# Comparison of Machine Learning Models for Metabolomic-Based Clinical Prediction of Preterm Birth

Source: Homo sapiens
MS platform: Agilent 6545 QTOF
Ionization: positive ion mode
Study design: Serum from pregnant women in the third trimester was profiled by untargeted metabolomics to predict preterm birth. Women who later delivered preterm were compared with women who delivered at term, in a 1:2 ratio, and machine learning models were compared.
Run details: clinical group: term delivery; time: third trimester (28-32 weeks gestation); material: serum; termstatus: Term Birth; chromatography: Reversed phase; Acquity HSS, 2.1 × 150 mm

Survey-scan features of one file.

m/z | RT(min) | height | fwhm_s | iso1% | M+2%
239.127 | 5.31 | 1.9e3 | 4 | - | -
329.156 | 5.31 | 1.0e3 | 7 | - | -
996.589 | 5.31 | 5.6e2 | 16 | - | -
474.326 | 5.33 | 5.7e2 | 6 | - | -
223.094 | 5.34 | 2.3e3 | 8 | - | -
450.242 | 5.34 | 9.2e2 | 3 | - | -
327.177 | 5.34 | 7.2e2 | 4 | - | -
288.126 | 5.34 | 5.1e2 | 4 | - | -
231.023 | 5.35 | 3.1e3 | 3 | - | -
479.282 | 5.35 | 2.4e3 | 7 | 27 | -
245.114 | 5.35 | 6.9e2 | 5 | - | -
267.156 | 5.35 | 1.4e3 | 4 | - | -
197.078 | 5.35 | 9.9e2 | 8 | - | -
449.234 | 5.35 | 6.3e2 | 7 | - | -
221.115 | 5.37 | 3.1e3 | 4 | 12 | -
325.124 | 5.37 | 1.6e3 | 3 | - | -
163.073 | 5.37 | 5.7e2 | 3 | - | -
266.047 | 5.38 | 7.0e2 | 8 | - | -
141.090 | 5.38 | 4.6e2 | 4 | - | -
209.048 | 5.38 | 1.6e3 | 10 | - | -
293.135 | 5.38 | 1.2e3 | 13 | - | -
125.096 | 5.38 | 9.6e2 | 11 | - | -
250.074 | 5.38 | 5.4e2 | 9 | - | -
275.088 | 5.38 | 4.7e2 | 4 | - | -
249.109 | 5.39 | 1.5e3 | 5 | - | -
331.172 | 5.39 | 5.3e2 | 12 | - | -
240.193 | 5.39 | 5.2e2 | 2 | - | -
153.091 | 5.39 | 2.0e3 | 10 | - | -
125.541 | 5.40 | 1.5e3 | 11 | - | -
167.038 | 5.40 | 6.5e2 | 9 | - | -
385.159 | 5.40 | 4.5e2 | 7 | - | -
207.099 | 5.41 | 2.4e3 | 4 | - | -
197.117 | 5.41 | 1.8e3 | 3 | - | -
272.185 | 5.41 | 1.6e3 | 3 | - | -
311.145 | 5.41 | 6.6e2 | 13 | - | -
277.141 | 5.42 | 9.8e2 | 4 | - | -
213.121 | 5.42 | 1.4e3 | 3 | - | -
179.106 | 5.42 | 7.4e2 | 6 | - | -
619.750 | 5.43 | 7.9e2 | 3 | 62 | -
183.101 | 5.43 | 1.1e3 | 4 | - | -
638.723 | 5.43 | 9.6e2 | 3 | 65 | -
286.200 | 5.43 | 8.3e2 | 3 | - | -
209.114 | 5.44 | 1.5e3 | 5 | - | -
247.087 | 5.44 | 1.3e3 | 3 | - | -
89.060 | 5.44 | 6.1e2 | 3 | - | -
399.234 | 5.44 | 4.7e2 | 2 | - | -
425.300 | 5.45 | 1.8e3 | 3 | 31 | -
523.307 | 5.45 | 1.4e3 | 7 | 30 | -
101.043 | 5.45 | 6.6e2 | 3 | - | -
221.078 | 5.46 | 1.8e3 | 4 | - | -
373.182 | 5.46 | 1.1e3 | 4 | - | -
107.070 | 5.46 | 1.1e3 | 3 | - | -
121.556 | 5.46 | 4.9e2 | 2 | - | -
241.104 | 5.47 | 2.3e3 | 4 | - | -
283.114 | 5.47 | 9.3e2 | 4 | - | -
241.204 | 5.48 | 1.7e3 | 4 | 37 | -
223.169 | 5.48 | 1.5e3 | 3 | - | -
608.376 | 5.48 | 5.4e2 | 5 | - | -
493.261 | 5.48 | 4.5e2 | 7 | - | -
287.146 | 5.49 | 3.0e3 | 3 | 14 | -
343.171 | 5.49 | 2.0e3 | 4 | 17 | -
213.049 | 5.49 | 7.4e2 | 3 | - | -
386.241 | 5.49 | 5.9e2 | 3 | - | -
123.080 | 5.49 | 2.7e3 | 4 | - | -
182.190 | 5.49 | 7.7e2 | 4 | - | -
165.067 | 5.50 | 6.4e2 | 2 | - | -
291.180 | 5.50 | 5.4e2 | 3 | - | -
227.059 | 5.50 | 1.8e3 | 3 | 18 | -
171.101 | 5.50 | 1.4e3 | 12 | - | -
253.104 | 5.50 | 1.0e3 | 6 | - | -
134.547 | 5.51 | 2.5e3 | 3 | - | -
211.094 | 5.51 | 2.5e3 | 3 | - | -
233.076 | 5.51 | 2.3e3 | 4 | - | -
208.086 | 5.51 | 8.2e2 | 2 | - | -
139.006 | 5.51 | 7.8e2 | 4 | - | -
400.290 | 5.51 | 6.2e2 | 8 | - | -
109.064 | 5.51 | 5.9e2 | 7 | - | -
180.033 | 5.51 | 5.1e2 | 3 | - | -
95.086 | 5.51 | 4.7e2 | 14 | - | -
415.163 | 5.51 | 4.6e2 | 2 | - | -
284.057 | 5.51 | 9.5e2 | 3 | - | -
268.085 | 5.51 | 7.4e2 | 3 | - | -
283.049 | 5.51 | 5.3e2 | 3 | - | -
214.144 | 5.52 | 6.4e2 | 4 | - | -
567.334 | 5.53 | 8.7e2 | 6 | - | -
215.127 | 5.53 | 2.2e3 | 4 | 13 | -
233.138 | 5.53 | 1.3e3 | 3 | - | -
497.308 | 5.54 | 6.0e2 | 6 | - | -
277.102 | 5.54 | 9.5e2 | 4 | - | -
156.560 | 5.54 | 8.5e2 | 3 | - | -
375.197 | 5.54 | 5.9e2 | 8 | - | -
154.123 | 5.55 | 8.9e2 | 4 | - | -
225.146 | 5.56 | 6.9e2 | 6 | - | -
269.136 | 5.58 | 2.6e3 | 6 | - | -
236.113 | 5.58 | 6.0e2 | 4 | - | -
160.991 | 5.58 | 2.4e3 | 3 | - | -
101.060 | 5.58 | 2.3e3 | 7 | - | -
283.151 | 5.58 | 1.7e3 | 4 | - | -
202.017 | 5.58 | 1.3e3 | 3 | - | -
217.990 | 5.58 | 1.2e3 | 4 | - | -
208.035 | 5.58 | 7.5e2 | 3 | - | -
262.986 | 5.58 | 4.8e2 | 3 | - | -
213.073 | 5.59 | 5.6e2 | 4 | - | -
159.065 | 5.59 | 5.5e2 | 3 | - | -
197.115 | 5.60 | 1.3e3 | 5 | - | -
252.180 | 5.60 | 1.0e3 | 6 | - | -
137.054 | 5.60 | 4.9e2 | 5 | - | -
281.099 | 5.60 | 1.0e3 | 6 | - | -
167.107 | 5.61 | 4.7e2 | 7 | - | -
244.155 | 5.61 | 6.5e2 | 9 | - | -
267.120 | 5.62 | 1.8e3 | 13 | - | -
245.174 | 5.62 | 1.0e3 | 3 | - | -
351.110 | 5.62 | 6.0e2 | 3 | - | -
611.360 | 5.62 | 5.2e2 | 6 | - | -
238.142 | 5.62 | 7.3e2 | 3 | - | -
208.130 | 5.62 | 7.1e2 | 5 | - | -
345.188 | 5.62 | 5.6e2 | 7 | - | -
99.080 | 5.63 | 2.4e3 | 4 | - | -
172.028 | 5.63 | 1.8e3 | 4 | - | -
235.092 | 5.63 | 1.7e3 | 4 | - | -
465.199 | 5.63 | 1.4e3 | 3 | - | -
444.316 | 5.63 | 7.9e2 | 7 | - | -
155.107 | 5.63 | 6.4e2 | 4 | - | -
296.155 | 5.63 | 5.8e2 | 2 | - | -
482.189 | 5.63 | 5.1e2 | 2 | - | -
343.067 | 5.63 | 4.7e2 | 3 | - | -
139.075 | 5.63 | 4.6e2 | 5 | - | -
191.128 | 5.64 | 2.7e3 | 3 | - | -
217.081 | 5.64 | 2.6e3 | 3 | - | -
292.070 | 5.64 | 1.7e3 | 4 | - | -
218.087 | 5.64 | 1.4e3 | 3 | - | -
161.065 | 5.64 | 1.0e3 | 4 | - | -
202.113 | 5.64 | 8.5e2 | 2 | - | -
450.274 | 5.64 | 8.1e2 | 8 | - | -
201.096 | 5.64 | 7.4e2 | 3 | - | -
117.091 | 5.64 | 7.4e2 | 4 | - | -
307.151 | 5.64 | 7.3e2 | 7 | - | -
434.159 | 5.64 | 6.9e2 | 2 | - | -
291.051 | 5.64 | 6.6e2 | 3 | - | -
136.056 | 5.64 | 5.8e2 | 5 | - | -
112.990 | 5.64 | 5.0e2 | 5 | - | -
71.086 | 5.64 | 1.0e3 | 4 | - | -
127.111 | 5.64 | 7.0e2 | 4 | - | -
86.517 | 5.64 | 5.7e2 | 4 | - | -
109.101 | 5.65 | 1.3e3 | 5 | - | -
126.549 | 5.65 | 6.3e2 | 5 | - | -
156.067 | 5.65 | 4.8e2 | 4 | - | -
184.206 | 5.66 | 8.2e2 | 3 | - | -
177.088 | 5.66 | 2.0e3 | 4 | - | -
186.221 | 5.66 | 1.1e3 | 3 | - | -
167.117 | 5.66 | 6.6e2 | 4 | - | -
234.112 | 5.67 | 1.7e3 | 3 | - | -
273.120 | 5.67 | 6.3e2 | 3 | - | -
419.224 | 5.67 | 5.7e2 | 9 | - | -
191.031 | 5.67 | 5.2e2 | 4 | - | -
235.130 | 5.68 | 6.0e2 | 4 | - | -
90.008 | 5.68 | 4.7e2 | 37 | - | -
139.112 | 5.69 | 7.7e2 | 7 | - | -
355.126 | 5.69 | 6.2e2 | 3 | - | -
142.122 | 5.69 | 1.0e3 | 5 | - | -
220.130 | 5.69 | 9.4e2 | 3 | - | -
205.083 | 5.70 | 2.5e3 | 6 | - | -
377.195 | 5.70 | 5.8e2 | 4 | - | -
181.121 | 5.71 | 8.5e2 | 5 | - | -
475.206 | 5.71 | 5.9e2 | 3 | - | -
488.341 | 5.72 | 6.5e2 | 8 | - | -
123.091 | 5.72 | 4.7e2 | 14 | - | -
493.297 | 5.72 | 3.2e3 | 8 | 22 | -
207.159 | 5.72 | 2.7e3 | 3 | - | -
333.144 | 5.72 | 2.4e3 | 4 | 24 | -
233.201 | 5.72 | 1.3e3 | 5 | - | -
267.156 | 5.72 | 9.3e2 | 5 | - | -
224.185 | 5.72 | 7.2e2 | 3 | - | -
261.109 | 5.72 | 4.6e2 | 8 | - | -
90.507 | 5.73 | 9.0e2 | 11 | - | -
247.154 | 5.74 | 7.5e2 | 3 | - | -
250.141 | 5.75 | 5.3e2 | 4 | - | -
280.165 | 5.75 | 5.4e2 | 3 | - | -
227.164 | 5.76 | 1.0e3 | 3 | - | -
463.250 | 5.76 | 5.4e2 | 8 | - | -
151.070 | 5.76 | 9.3e2 | 4 | - | -
263.185 | 5.76 | 9.2e2 | 3 | - | -
224.127 | 5.76 | 5.8e2 | 4 | - | -
153.128 | 5.77 | 1.6e3 | 3 | - | -
355.126 | 5.77 | 1.0e3 | 3 | - | -
309.226 | 5.77 | 1.0e3 | 5 | - | -
135.117 | 5.77 | 8.6e2 | 3 | - | -
250.165 | 5.77 | 8.2e2 | 6 | - | -
315.177 | 5.77 | 5.9e2 | 5 | - | -
228.099 | 5.77 | 5.0e2 | 2 | - | -
174.091 | 5.77 | 4.8e2 | 4 | - | -
98.984 | 5.78 | 2.2e3 | 3 | - | -
310.200 | 5.78 | 8.1e2 | 5 | - | -
155.047 | 5.78 | 6.5e2 | 3 | - | -
122.096 | 5.79 | 5.4e2 | 4 | - | -
537.323 | 5.80 | 2.3e3 | 8 | - | -
101.949 | 5.80 | 5.5e2 | 10 | - | -
265.104 | 5.80 | 1.0e3 | 3 | - | -
238.142 | 5.80 | 6.5e2 | 3 | - | -
532.367 | 5.80 | 5.0e2 | 7 | - | -
164.071 | 5.81 | 5.5e2 | 2 | - | -
444.310 | 5.81 | 1.3e3 | 2 | 30 | -
314.232 | 5.81 | 1.2e3 | 2 | - | -
200.128 | 5.81 | 7.9e2 | 3 | - | -
327.177 | 5.81 | 6.7e2 | 5 | - | -
244.154 | 5.81 | 5.4e2 | 3 | - | -
241.141 | 5.82 | 2.0e3 | 5 | 15 | -
269.099 | 5.82 | 1.5e3 | 6 | - | -
169.086 | 5.82 | 1.2e3 | 7 | - | -
421.222 | 5.82 | 9.3e2 | 3 | - | -
227.126 | 5.82 | 5.1e2 | 5 | - | -
251.089 | 5.82 | 2.2e3 | 9 | - | -
274.141 | 5.82 | 1.8e3 | 3 | - | -
311.146 | 5.83 | 1.3e3 | 5 | - | -
246.130 | 5.83 | 7.2e2 | 4 | - | -
235.092 | 5.83 | 2.0e3 | 7 | - | -
273.071 | 5.83 | 1.1e3 | 4 | - | -
296.107 | 5.83 | 6.4e2 | 3 | - | -
225.110 | 5.83 | 6.4e2 | 6 | - | -
538.326 | 5.83 | 6.0e2 | 8 | - | -
189.050 | 5.83 | 4.9e2 | 4 | - | -
281.098 | 5.84 | 2.5e3 | 5 | - | -
229.076 | 5.84 | 1.7e3 | 5 | - | -
71.085 | 5.84 | 1.7e3 | 8 | - | -
314.148 | 5.84 | 6.8e2 | 3 | - | -
331.617 | 5.84 | 6.2e2 | 4 | - | -
432.164 | 5.84 | 5.6e2 | 3 | - | -
90.976 | 5.84 | 5.5e2 | 6 | - | -
203.109 | 5.84 | 4.8e2 | 6 | - | -
259.100 | 5.84 | 4.8e2 | 7 | - | -
365.048 | 5.84 | 4.5e2 | 3 | - | -
313.148 | 5.85 | 2.8e3 | 4 | 31 | -
455.171 | 5.85 | 2.8e3 | 3 | 22 | 40
212.098 | 5.85 | 2.7e3 | 4 | 21 | -
321.121 | 5.85 | 2.1e3 | 4 | 16 | -
297.062 | 5.85 | 1.9e3 | 4 | - | -
223.049 | 5.85 | 1.8e3 | 4 | - | -
219.089 | 5.85 | 1.8e3 | 3 | 28 | -
107.966 | 5.85 | 1.2e3 | 4 | - | -
360.057 | 5.85 | 1.1e3 | 3 | - | -
298.172 | 5.85 | 9.8e2 | 3 | - | -
345.158 | 5.85 | 8.5e2 | 4 | - | -
456.140 | 5.85 | 8.1e2 | 4 | - | -
327.143 | 5.85 | 7.0e2 | 5 | - | -
469.192 | 5.85 | 6.5e2 | 4 | - | -
220.087 | 5.85 | 5.8e2 | 3 | - | -
533.186 | 5.85 | 5.6e2 | 4 | - | -
375.004 | 5.85 | 5.2e2 | 4 | - | -
88.932 | 5.85 | 5.2e2 | 156 | - | -
293.053 | 5.85 | 5.0e2 | 4 | - | -
341.190 | 5.85 | 4.8e2 | 3 | - | -
377.047 | 5.85 | 4.7e2 | 3 | - | -
426.677 | 5.85 | 4.6e2 | 3 | 64 | -
343.067 | 5.85 | 2.8e3 | 4 | 12 | -
425.212 | 5.85 | 2.5e3 | 4 | 21 | -
202.113 | 5.85 | 2.5e3 | 4 | 35 | -
419.194 | 5.85 | 2.1e3 | 4 | - | -
403.228 | 5.85 | 1.1e3 | 3 | - | -
324.135 | 5.85 | 1.1e3 | 4 | 42 | -
332.121 | 5.85 | 1.0e3 | 4 | 33 | -
117.091 | 5.85 | 9.3e2 | 4 | - | -
263.057 | 5.85 | 9.0e2 | 4 | - | -
217.087 | 5.85 | 7.8e2 | 4 | - | -
245.047 | 5.85 | 6.7e2 | 4 | - | -
140.068 | 5.85 | 5.8e2 | 6 | - | -
334.137 | 5.85 | 4.9e2 | 3 | - | -
131.929 | 5.85 | 4.6e2 | 6 | - | -
307.157 | 5.86 | 2.8e3 | 3 | 30 | -
161.065 | 5.86 | 1.3e3 | 8 | - | -
273.110 | 5.86 | 5.1e2 | 5 | - | -
217.590 | 5.86 | 4.7e2 | 3 | - | -
155.038 | 5.86 | 2.0e3 | 4 | - | -
359.032 | 5.86 | 5.1e2 | 4 | - | -
336.086 | 5.86 | 5.1e2 | 7 | - | -
277.084 | 5.86 | 4.6e2 | 6 | - | -
205.083 | 5.87 | 2.3e3 | 6 | - | -
112.991 | 5.87 | 6.3e2 | 8 | - | -
285.066 | 5.87 | 5.2e2 | 8 | - | -
203.065 | 5.87 | 8.9e2 | 3 | - | -
237.109 | 5.88 | 1.3e3 | 11 | 20 | -
281.135 | 5.88 | 8.4e2 | 20 | - | -
375.234 | 5.88 | 2.1e3 | 8 | 19 | -
156.068 | 5.88 | 9.3e2 | 8 | - | -
290.044 | 5.88 | 8.6e2 | 9 | - | -
196.131 | 5.88 | 7.2e2 | 4 | - | -
329.193 | 5.89 | 2.0e3 | 6 | - | -
283.151 | 5.89 | 1.8e3 | 8 | - | -
581.349 | 5.89 | 1.7e3 | 7 | 26 | -
172.028 | 5.90 | 2.2e3 | 9 | - | -
241.104 | 5.90 | 2.2e3 | 4 | - | -
179.599 | 5.90 | 1.0e3 | 3 | - | -
129.090 | 5.90 | 6.3e2 | 4 | - | -
404.195 | 5.90 | 6.1e2 | 3 | - | -
173.054 | 5.90 | 4.8e2 | 3 | - | -
274.659 | 5.90 | 8.4e2 | 3 | 41 | -
430.330 | 5.90 | 7.7e2 | 4 | - | -
125.096 | 5.90 | 5.5e2 | 3 | - | -
105.051 | 5.90 | 5.2e2 | 5 | - | -
211.100 | 5.91 | 1.5e3 | 2 | - | -
136.056 | 5.91 | 1.1e3 | 9 | - | -
219.097 | 5.91 | 7.6e2 | 3 | - | -
123.081 | 5.91 | 2.4e3 | 5 | - | -
473.198 | 5.92 | 1.3e3 | 3 | - | -
156.138 | 5.92 | 9.7e2 | 4 | - | -
181.122 | 5.92 | 8.0e2 | 4 | - | -
355.126 | 5.92 | 1.4e3 | 3 | - | -
285.130 | 5.92 | 8.1e2 | 3 | - | -
279.156 | 5.93 | 1.7e3 | 8 | 17 | -
229.141 | 5.93 | 1.3e3 | 4 | - | -
86.517 | 5.93 | 5.2e2 | 10 | - | -
301.117 | 5.93 | 5.2e2 | 3 | - | -
179.105 | 5.94 | 1.2e3 | 4 | - | -
273.167 | 5.95 | 9.9e2 | 4 | - | -
374.214 | 5.95 | 1.1e3 | 6 | - | -
177.148 | 5.95 | 4.9e2 | 4 | - | -
152.016 | 5.96 | 1.0e3 | 3 | - | -
200.134 | 5.96 | 2.0e3 | 3 | - | -
293.135 | 5.96 | 1.5e3 | 5 | 20 | -
223.130 | 5.97 | 2.5e3 | 5 | - | -
625.375 | 5.97 | 1.0e3 | 7 | - | -
419.261 | 5.98 | 2.9e3 | 9 | 19 | -
287.182 | 5.98 | 1.5e3 | 5 | - | -
139.112 | 5.98 | 7.4e2 | 5 | - | -
195.099 | 5.98 | 1.3e3 | 4 | - | -
157.122 | 5.98 | 5.1e2 | 3 | - | -
333.144 | 5.99 | 2.2e3 | 3 | 16 | -
209.078 | 5.99 | 9.6e2 | 4 | - | -
144.138 | 6.00 | 1.8e3 | 3 | - | -
310.200 | 6.00 | 5.3e2 | 4 | - | -
167.107 | 6.01 | 5.3e2 | 11 | - | -
224.127 | 6.01 | 6.5e2 | 6 | - | -
669.401 | 6.02 | 5.2e2 | 8 | - | -
280.018 | 6.03 | 1.0e3 | 3 | - | -
295.151 | 6.03 | 1.9e3 | 8 | - | -
149.023 | 6.03 | 1.1e3 | 3 | - | -
257.136 | 6.04 | 5.7e2 | 10 | - | -
319.114 | 6.04 | 5.3e2 | 8 | - | -
271.151 | 6.05 | 1.9e3 | 7 | 16 | -
203.104 | 6.06 | 3.0e3 | 3 | 10 | -
181.122 | 6.06 | 8.9e2 | 5 | - | -
177.148 | 6.07 | 1.6e3 | 4 | - | -
101.096 | 6.07 | 5.2e2 | 3 | - | -
108.052 | 6.07 | 5.2e2 | 4 | - | -
261.107 | 6.07 | 1.0e3 | 5 | - | -
313.161 | 6.08 | 8.1e2 | 7 | - | -
309.130 | 6.08 | 1.6e3 | 5 | - | -
458.331 | 6.08 | 5.8e2 | 10 | - | -
143.054 | 6.09 | 1.0e3 | 3 | - | -
368.209 | 6.09 | 5.6e2 | 8 | - | -
125.096 | 6.09 | 4.8e2 | 3 | - | -
247.153 | 6.09 | 2.7e3 | 4 | 11 | -
291.117 | 6.09 | 2.6e3 | 4 | 13 | -
163.568 | 6.09 | 1.7e3 | 4 | 23 | -
285.101 | 6.09 | 1.0e3 | 4 | - | -
561.250 | 6.10 | 1.1e3 | 4 | - | -
142.122 | 6.10 | 5.4e2 | 6 | - | -
236.127 | 6.11 | 8.2e2 | 4 | - | -
222.045 | 6.11 | 4.9e2 | 3 | - | -
244.026 | 6.11 | 4.8e2 | 3 | - | -
251.125 | 6.11 | 2.1e3 | 5 | 16 | -
239.162 | 6.11 | 1.7e3 | 4 | - | -
237.146 | 6.11 | 1.6e3 | 7 | - | -
253.104 | 6.11 | 4.7e2 | 4 | - | -
317.192 | 6.12 | 4.6e2 | 3 | - | -
283.151 | 6.12 | 3.3e3 | 4 | 15 | -
239.089 | 6.12 | 2.8e3 | 4 | - | -
255.120 | 6.13 | 1.4e3 | 4 | - | -
178.087 | 6.13 | 9.1e2 | 3 | - | -
271.150 | 6.13 | 2.1e3 | 4 | 15 | -
507.313 | 6.14 | 3.2e3 | 8 | 22 | -
253.140 | 6.14 | 2.3e3 | 8 | - | -
502.357 | 6.14 | 6.4e2 | 9 | - | -
177.007 | 6.14 | 5.5e2 | 79 | - | -
277.104 | 6.15 | 5.5e2 | 4 | - | -
225.110 | 6.16 | 8.1e2 | 4 | - | -
202.099 | 6.16 | 1.3e3 | 3 | - | -
182.117 | 6.16 | 8.0e2 | 4 | - | -
150.091 | 6.16 | 5.8e2 | 4 | - | -
296.148 | 6.16 | 5.5e2 | 6 | - | -
125.096 | 6.17 | 6.3e2 | 5 | - | -
265.141 | 6.18 | 1.2e3 | 17 | - | -
347.159 | 6.19 | 5.7e2 | 3 | - | -
211.094 | 6.20 | 1.6e3 | 3 | - | -
132.004 | 6.20 | 1.3e3 | 91 | - | -
551.339 | 6.20 | 2.6e3 | 8 | 27 | -
342.188 | 6.20 | 2.4e3 | 3 | 18 | -
303.119 | 6.20 | 9.6e2 | 4 | - | -
233.076 | 6.20 | 7.8e2 | 4 | - | -
325.161 | 6.20 | 7.1e2 | 11 | - | -
546.383 | 6.21 | 6.1e2 | 9 | - | -
477.266 | 6.21 | 5.0e2 | 11 | - | -
209.114 | 6.22 | 1.4e3 | 4 | - | -
277.141 | 6.22 | 1.6e3 | 32 | - | -
209.078 | 6.22 | 7.9e2 | 4 | - | -
238.108 | 6.23 | 6.4e2 | 4 | - | -
211.133 | 6.23 | 5.7e2 | 6 | - | -
233.115 | 6.23 | 3.3e3 | 4 | 12 | -
302.232 | 6.23 | 5.2e2 | 4 | - | -
361.218 | 6.24 | 4.5e2 | 2 | - | -
357.188 | 6.24 | 2.7e3 | 3 | - | -
